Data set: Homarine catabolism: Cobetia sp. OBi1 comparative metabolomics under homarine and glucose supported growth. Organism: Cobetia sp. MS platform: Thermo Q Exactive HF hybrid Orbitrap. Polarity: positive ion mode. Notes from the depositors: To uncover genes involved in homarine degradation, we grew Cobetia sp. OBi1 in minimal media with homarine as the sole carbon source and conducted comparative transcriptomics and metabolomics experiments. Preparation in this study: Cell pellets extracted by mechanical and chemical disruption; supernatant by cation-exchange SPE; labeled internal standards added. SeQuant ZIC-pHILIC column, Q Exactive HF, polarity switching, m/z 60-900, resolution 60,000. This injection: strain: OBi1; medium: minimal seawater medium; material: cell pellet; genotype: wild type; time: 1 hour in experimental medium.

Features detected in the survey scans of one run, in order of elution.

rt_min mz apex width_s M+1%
11.81 178.986 4.0e4 49 -
11.81 263.013 3.9e4 13 -
11.81 324.046 2.7e4 12 -
11.81 186.076 2.7e4 14 -
11.81 254.080 1.6e4 12 -
11.81 200.103 1.5e4 9 -
11.82 288.015 1.1e4 7 -
11.82 65.020 1.0e4 17 -
11.82 71.050 1.0e4 26 -
11.84 124.042 2.9e4 18 -
11.84 140.107 9.4e3 23 -
11.86 90.092 9.3e4 35 -
11.86 129.066 9.1e4 4 -
11.86 144.066 8.8e4 4 -
11.86 233.113 8.5e4 11 -
11.86 153.090 8.2e4 4 -
11.86 112.051 7.8e4 4 -
11.86 204.087 7.1e4 12 -
11.86 127.073 6.1e4 100 -
11.86 160.074 5.5e4 4 -
11.86 69.045 5.0e4 10 -
11.86 156.991 4.9e4 5 -
11.86 126.066 4.8e4 4 -
11.86 216.064 4.8e4 5 -
11.86 140.082 4.6e4 4 -
11.86 102.067 4.5e4 4 -
11.86 249.108 4.3e4 13 -
11.86 117.066 3.9e4 4 -
11.86 89.035 3.8e4 4 -
11.86 91.051 3.8e4 5 -
11.86 127.087 3.6e4 4 -
11.86 122.071 3.6e4 4 -
11.86 135.077 3.6e4 6 -
11.86 131.082 3.4e4 4 -
11.86 169.058 3.3e4 4 -
11.86 100.051 3.0e4 7 -
11.86 134.096 2.7e4 7 -
11.86 413.041 2.6e4 5 -
11.86 114.066 2.6e4 4 -
11.86 109.076 2.5e4 9 -
11.86 80.948 2.5e4 5 -
11.86 284.197 2.4e4 5 -
11.86 141.066 2.4e4 19 -
11.86 100.040 2.3e4 22 -
11.86 324.077 2.1e4 6 -
11.86 165.071 1.8e4 25 -
11.86 812.138 1.6e4 9 -
11.86 233.039 1.5e4 22 -
11.86 141.047 1.4e4 5 -
11.86 140.126 1.4e4 5 -
11.87 335.064 9.4e4 14 18
11.87 96.056 5.7e4 14 -
11.87 365.106 5.6e4 44 -
11.87 84.056 3.3e4 12 -
11.87 120.056 2.9e4 10 -
11.87 88.022 1.9e4 17 -
11.87 214.006 1.8e4 14 -
11.87 120.081 1.7e4 19 -
11.87 167.142 1.1e4 9 -
11.87 243.027 1.1e4 10 -
11.87 131.163 1.0e4 72 -
11.87 72.045 9.3e3 7 -
11.87 119.083 9.1e3 21 -
11.87 226.053 7.9e3 15 -
11.89 209.013 1.9e4 41 -
11.89 308.056 1.6e4 16 -
11.89 335.978 1.3e4 102 -
11.89 262.140 1.2e4 11 -
11.92 233.124 2.5e4 12 -
11.92 314.065 2.1e4 13 -
11.92 290.063 1.3e4 13 -
11.92 116.144 8.5e3 24 -
11.94 231.098 4.7e4 14 -
11.94 124.041 2.5e4 16 -
11.94 186.953 2.4e4 33 -
11.94 453.122 2.2e4 10 -
11.94 176.962 2.1e4 12 -
11.94 181.015 2.0e4 19 -
11.94 278.903 1.7e4 13 -
11.94 400.888 1.5e4 22 -
11.94 194.998 1.5e4 49 -
11.94 350.958 1.5e4 8 -
11.94 208.935 1.1e4 34 -
11.94 190.957 1.1e4 19 -
11.94 278.995 1.1e4 12 -
11.94 150.091 9.3e3 8 -
11.94 140.143 8.0e3 7 -
11.94 120.090 7.4e3 9 -
11.96 128.954 7.3e4 11 -
11.96 193.002 3.5e4 62 -
11.96 140.959 1.5e4 18 -
11.96 314.075 1.4e4 12 -
11.96 555.239 1.3e4 10 -
11.96 328.112 1.1e4 8 -
11.96 106.972 1.1e4 13 -
11.96 186.185 1.0e4 22 -
11.96 128.143 8.5e3 14 -
11.96 238.967 8.0e3 4 -
11.98 272.980 7.6e4 12 -
11.98 216.985 5.6e4 12 -
